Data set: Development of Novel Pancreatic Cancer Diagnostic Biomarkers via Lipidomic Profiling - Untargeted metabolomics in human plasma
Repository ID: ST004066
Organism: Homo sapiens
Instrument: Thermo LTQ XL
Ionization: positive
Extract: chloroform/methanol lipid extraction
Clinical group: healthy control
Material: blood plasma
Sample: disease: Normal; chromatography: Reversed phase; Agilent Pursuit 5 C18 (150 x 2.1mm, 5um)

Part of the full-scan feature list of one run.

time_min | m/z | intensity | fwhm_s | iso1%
12.38 | 391.282 | 3.9e5 | 163 | -
12.45 | 158.963 | 4.4e5 | 30 | -
12.46 | 413.264 | 4.5e5 | 287 | -
12.46 | 205.085 | 3.7e5 | 239 | -
12.71 | 135.101 | 3.1e5 | 34 | -
12.74 | 171.098 | 2.9e5 | 8 | -
13.12 | 171.098 | 2.9e5 | 26 | -
13.16 | 282.174 | 2.9e5 | 19 | -
13.33 | 534.527 | 7.8e5 | 13 | -
13.33 | 122.125 | 4.1e5 | 5 | -
13.36 | 533.524 | 2.2e6 | 14 | -
13.37 | 100.998 | 3.7e5 | 76 | -
13.47 | 135.101 | 3.1e5 | 3 | -
13.54 | 157.061 | 3.8e5 | 91 | -
13.54 | 282.174 | 2.9e5 | 7 | -
13.72 | 309.202 | 4.8e5 | 298 | -
13.72 | 157.081 | 8.4e5 | 269 | -
13.72 | 282.174 | 3.3e5 | 6 | -
13.77 | 100.998 | 3.4e5 | 17 | -
13.82 | 135.101 | 3.4e5 | 13 | -
13.82 | 122.125 | 3.8e5 | 40 | -
14.01 | 135.101 | 3.1e5 | 4 | -
14.10 | 438.502 | 7.0e5 | 24 | -
14.14 | 157.082 | 7.9e5 | 32 | -
14.24 | 149.022 | 5.0e5 | 473 | -
14.31 | 205.085 | 4.3e5 | 183 | -
14.65 | 279.158 | 2.0e6 | 481 | -
14.65 | 209.051 | 8.1e5 | 385 | -
14.65 | 391.282 | 4.5e5 | 147 | -
14.65 | 122.125 | 4.5e5 | 114 | -
14.78 | 157.082 | 7.8e5 | 30 | -
14.81 | 135.101 | 3.6e5 | 57 | -
14.98 | 157.081 | 7.6e5 | 60 | -
15.32 | 135.101 | 3.5e5 | 42 | -
15.39 | 100.998 | 3.0e5 | 5 | -
15.59 | 157.061 | 2.9e5 | 4 | -
15.65 | 309.202 | 2.8e5 | 7 | -
15.77 | 369.350 | 9.1e5 | 43 | -
15.77 | 157.067 | 3.4e5 | 10 | -
15.86 | 135.101 | 3.1e5 | 6 | -
15.95 | 561.555 | 4.2e5 | 11 | -
16.22 | 671.571 | 3.8e5 | 55 | -
16.38 | 302.143 | 6.8e5 | 87 | -
16.58 | 301.140 | 4.1e6 | 89 | -
16.58 | 205.085 | 3.5e5 | 11 | -
16.59 | 90.976 | 4.0e5 | 28 | -
16.67 | 413.264 | 4.7e5 | 61 | -
16.74 | 391.282 | 3.8e5 | 46 | -
16.79 | 309.202 | 4.4e5 | 82 | -
16.95 | 115.014 | 6.0e5 | 409 | -
17.05 | 143.045 | 1.0e6 | 414 | -
17.10 | 157.067 | 4.8e5 | 31 | -
17.11 | 185.092 | 1.4e6 | 418 | -
17.12 | 466.532 | 1.7e6 | 26 | 34
17.18 | 100.998 | 4.0e5 | 106 | -
17.29 | 195.035 | 5.0e5 | 15 | -
17.52 | 200.952 | 3.8e5 | 2 | -
17.54 | 226.950 | 3.9e6 | 10 | -
17.54 | 83.046 | 3.3e6 | 13 | -
17.54 | 158.963 | 3.3e6 | 11 | -
17.54 | 90.976 | 2.8e6 | 11 | -
17.54 | 294.937 | 8.1e5 | 10 | -
17.54 | 362.924 | 5.5e5 | 10 | -
17.57 | 157.082 | 1.1e6 | 100 | -
17.62 | 220.933 | 7.5e5 | 3 | -
17.64 | 152.946 | 8.6e5 | 4 | -
17.72 | 189.096 | 1.8e7 | 7 | 10
17.72 | 205.074 | 1.6e7 | 9 | 8
17.72 | 145.016 | 1.5e7 | 9 | -
17.72 | 129.039 | 4.1e6 | 7 | -
17.72 | 191.022 | 2.9e6 | 9 | -
17.72 | 274.974 | 1.3e6 | 7 | -
17.72 | 161.065 | 4.2e6 | 7 | -
17.72 | 177.043 | 1.8e6 | 9 | -
17.72 | 258.996 | 1.5e6 | 4 | -
17.85 | 152.946 | 3.8e5 | 10 | -
17.93 | 121.122 | 2.6e7 | 21 | -
17.98 | 121.121 | 3.0e7 | 26 | -
17.98 | 62.068 | 3.4e5 | 3 | -
18.01 | 185.116 | 3.1e5 | 16 | -
18.06 | 195.035 | 3.3e5 | 9 | -
18.22 | 195.035 | 3.4e5 | 4 | -
18.29 | 199.168 | 4.0e5 | 40 | -
18.29 | 185.116 | 3.3e5 | 14 | -
18.31 | 62.067 | 3.6e5 | 11 | -
18.40 | 62.067 | 4.2e5 | 7 | -
18.44 | 149.116 | 3.1e5 | 3 | -
18.48 | 121.121 | 2.9e7 | 17 | -
18.51 | 316.307 | 7.3e5 | 35 | -
18.60 | 149.116 | 3.3e5 | 7 | -
18.65 | 62.067 | 3.8e5 | 11 | -
18.90 | 62.067 | 4.0e5 | 22 | -
18.91 | 185.116 | 3.5e5 | 34 | -
19.19 | 199.168 | 4.2e5 | 33 | -
19.19 | 195.035 | 3.6e5 | 4 | -
19.33 | 149.116 | 3.6e5 | 6 | -
19.40 | 199.168 | 3.8e5 | 16 | -
19.44 | 62.067 | 3.6e5 | 2 | -
19.52 | 149.116 | 3.5e5 | 5 | -
19.65 | 185.116 | 3.9e5 | 35 | -
19.67 | 62.067 | 3.9e5 | 3 | -
19.72 | 62.068 | 3.9e5 | 4 | -
19.86 | 199.168 | 3.9e5 | 21 | -
